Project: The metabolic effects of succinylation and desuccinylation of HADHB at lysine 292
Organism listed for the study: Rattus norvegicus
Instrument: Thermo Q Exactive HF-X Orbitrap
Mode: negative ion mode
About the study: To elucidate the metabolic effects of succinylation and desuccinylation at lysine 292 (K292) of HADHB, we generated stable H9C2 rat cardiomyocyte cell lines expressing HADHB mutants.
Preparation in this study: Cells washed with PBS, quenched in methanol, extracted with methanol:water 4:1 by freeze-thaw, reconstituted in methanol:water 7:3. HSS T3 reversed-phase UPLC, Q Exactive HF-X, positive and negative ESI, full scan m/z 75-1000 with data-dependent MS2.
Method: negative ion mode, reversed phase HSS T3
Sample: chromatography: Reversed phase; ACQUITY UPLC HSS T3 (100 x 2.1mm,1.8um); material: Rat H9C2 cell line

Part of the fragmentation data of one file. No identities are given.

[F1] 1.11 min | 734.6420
Small: 96.921, 96.968, 98.912, 124.006, 177.904, 237.092, 237.146, 301.011, 309.846, 384.826, 508.754
Large: 78.958, 92.927, 94.924

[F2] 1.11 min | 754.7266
Small: 96.921, 124.006, 237.088, 301.033, 322.847, 324.799, 348.039, 384.826, 424.793
Large: 78.958, 92.927, 94.924, 96.968

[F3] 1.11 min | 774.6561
Small: 96.921, 96.968, 114.937, 124.006, 237.092, 301.011, 442.989, 608.719, 763.749
Large: 78.958, 92.927, 94.924

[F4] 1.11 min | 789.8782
Small: 62.934, 96.921, 124.005, 128.035, 134.046, 135.129, 237.092, 272.987, 301.011, 346.054, 384.817
Large: 78.958, 92.927, 94.924, 96.968

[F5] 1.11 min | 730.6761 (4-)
Small: 237.092, 301.011, 384.817, 424.793, 442.779, 446.777, 504.784, 508.754, 526.760, 540.725, 542.729, 544.784, 598.687, 622.703, 700.409
Large: 486.764, 604.694, 712.650

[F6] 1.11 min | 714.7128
Small: 96.921, 124.006, 128.035, 143.890, 154.926, 198.919, 237.092, 301.005, 301.039, 404.881, 486.766, 508.754, 526.761, 588.718
Large: 78.958, 92.927, 94.924, 96.968

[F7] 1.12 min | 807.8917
Small: 96.921, 124.006, 128.033, 134.046, 154.928, 198.916, 237.092, 294.937, 301.005, 301.039, 322.847, 328.059, 400.853, 402.816
Large: 78.958, 92.927, 94.924, 96.968

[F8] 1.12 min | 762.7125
Small: 96.921, 124.006, 134.046, 154.928, 237.092, 300.865, 301.011, 322.847, 328.059, 346.054, 434.301, 487.666, 536.378, 707.026
Large: 78.958, 92.927, 94.924, 96.968

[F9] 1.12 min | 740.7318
Small: 94.924, 96.921, 96.968, 124.006, 154.926, 156.922, 198.919, 237.092, 301.022, 384.817, 424.793, 440.974, 446.777, 548.723, 588.718, 650.692
Large: 78.958, 92.927

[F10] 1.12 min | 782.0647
Small: 96.921, 124.006, 134.046, 158.923, 180.907, 198.916, 237.092, 272.958, 301.016, 312.949, 328.046, 346.054, 429.990, 448.006
Large: 78.958, 92.927, 94.924, 96.968

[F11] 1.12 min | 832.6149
Small: 69.001, 94.924, 96.921, 124.006, 128.035, 154.926, 185.832, 232.188, 237.092, 301.005, 322.847, 374.254, 424.793, 446.777, 464.792
Large: 78.958, 92.927, 96.968

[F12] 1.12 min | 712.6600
Small: 92.927, 94.924, 96.921, 124.006, 154.926, 176.935, 198.916, 237.092, 300.865, 301.027, 322.847, 402.816, 424.793, 440.766, 442.799, 542.715
Large: 78.958, 96.968

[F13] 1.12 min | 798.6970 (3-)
Small: 198.916, 237.092, 328.053, 346.053, 424.793, 446.779, 451.758, 486.766, 508.754, 526.745, 544.757, 548.723, 610.707, 628.706, 650.692
Large: 588.716, 690.663, 708.682

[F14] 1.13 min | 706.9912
Small: 92.927, 94.924, 128.035, 134.046, 158.925, 180.907, 198.916, 240.927, 241.013, 262.908, 301.033, 312.949, 323.026, 328.059, 346.054, 360.970
Large: 78.958, 96.968

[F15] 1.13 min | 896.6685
Small: 92.927, 94.924, 96.959, 128.033, 134.046, 143.045, 158.925, 176.935, 198.916, 210.999, 301.016, 306.075, 312.949, 328.053, 346.054, 451.755
Large: 78.958, 96.968

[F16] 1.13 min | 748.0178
Small: 92.927, 96.959, 128.035, 134.046, 180.907, 198.916, 216.929, 238.909, 240.927, 262.908, 282.038, 300.049, 312.948, 401.993, 424.981, 444.003
Large: 78.958, 96.968

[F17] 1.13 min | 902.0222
Small: 92.927, 96.959, 128.033, 134.046, 158.925, 180.907, 192.989, 198.916, 210.999, 294.937, 300.866, 312.949, 328.048, 346.054, 429.991
Large: 78.958, 96.968, 448.007

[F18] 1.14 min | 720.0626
Small: 96.959, 143.045, 158.925, 198.916, 211.002, 216.929, 272.958, 294.936, 346.054, 408.012, 429.989, 540.051
Large: 78.958, 96.968, 134.046, 312.948, 328.044, 448.005

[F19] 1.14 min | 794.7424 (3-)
Small: 211.000, 312.950, 408.012, 429.989, 442.802, 580.779
Large: 306.075, 328.055, 346.054, 424.793, 426.018, 446.778, 448.006, 464.782, 482.793, 526.748, 544.757, 562.759

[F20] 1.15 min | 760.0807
Small: 96.968, 138.979, 150.979, 174.978, 176.935, 192.989, 210.999, 329.049, 346.054, 408.013, 426.017, 541.049
Large: 78.958, 134.046, 158.925, 272.958, 328.046, 540.052

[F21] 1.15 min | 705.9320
Small: 96.959, 128.035, 134.046, 158.925, 180.906, 198.917, 210.999, 300.866, 312.949, 322.847, 323.028, 324.798, 328.054, 340.847, 402.816
Large: 78.958, 96.968, 346.053

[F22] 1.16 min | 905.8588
Small: 92.927, 128.034, 134.046, 143.046, 158.925, 210.999, 272.089, 272.958, 300.865, 301.005, 306.074, 322.847, 328.054, 346.053, 424.793
Large: 78.958, 96.959, 96.968

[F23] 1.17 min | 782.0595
Small: 96.959, 96.968, 174.980, 180.907, 198.915, 211.002, 272.958, 294.937, 312.948, 346.054, 408.012, 429.991, 448.005, 540.050
Large: 78.958, 134.046, 158.925, 328.046

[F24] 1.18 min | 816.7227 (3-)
Small: 306.075, 429.991, 448.007, 486.767, 504.775, 602.754, 650.691
Large: 328.061, 346.054, 424.793, 446.777, 464.781, 526.748, 548.723, 566.737, 584.752, 628.689, 646.701

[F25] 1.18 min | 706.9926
Small: 94.924, 96.959, 128.034, 134.045, 180.066, 198.915, 210.999, 240.927, 241.012, 262.908, 312.949, 323.027, 328.059, 346.054, 347.058
Large: 78.958, 92.927, 96.969

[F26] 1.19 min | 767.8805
Small: 94.924, 96.959, 128.034, 134.046, 154.928, 158.925, 168.045, 180.066, 210.999, 237.092, 301.016, 328.054, 346.054, 384.817, 430.000
Large: 78.958, 92.927, 96.968

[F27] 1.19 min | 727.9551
Small: 94.924, 96.959, 124.006, 128.035, 134.046, 154.926, 168.045, 292.811, 309.816, 310.820, 322.847, 346.054, 424.802, 558.894
Large: 78.958, 92.927, 96.968, 324.798

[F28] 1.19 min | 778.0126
Small: 94.924, 96.959, 128.035, 134.045, 158.925, 168.045, 211.003, 237.092, 272.958, 300.999, 312.949, 322.847, 328.052, 346.054, 448.006
Large: 78.958, 92.927, 96.968

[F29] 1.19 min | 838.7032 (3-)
Small: 301.016, 424.790, 429.990, 446.777, 486.765, 526.746, 544.757, 584.736, 606.725
Large: 328.053, 346.053, 448.004, 548.724, 566.734, 588.716, 650.673, 668.680, 686.687

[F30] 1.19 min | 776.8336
Small: 94.923, 96.921, 96.959, 128.035, 134.046, 158.925, 168.045, 236.064, 292.812, 309.811, 312.949, 324.799, 328.057, 346.054, 447.996
Large: 78.958, 92.927, 96.968
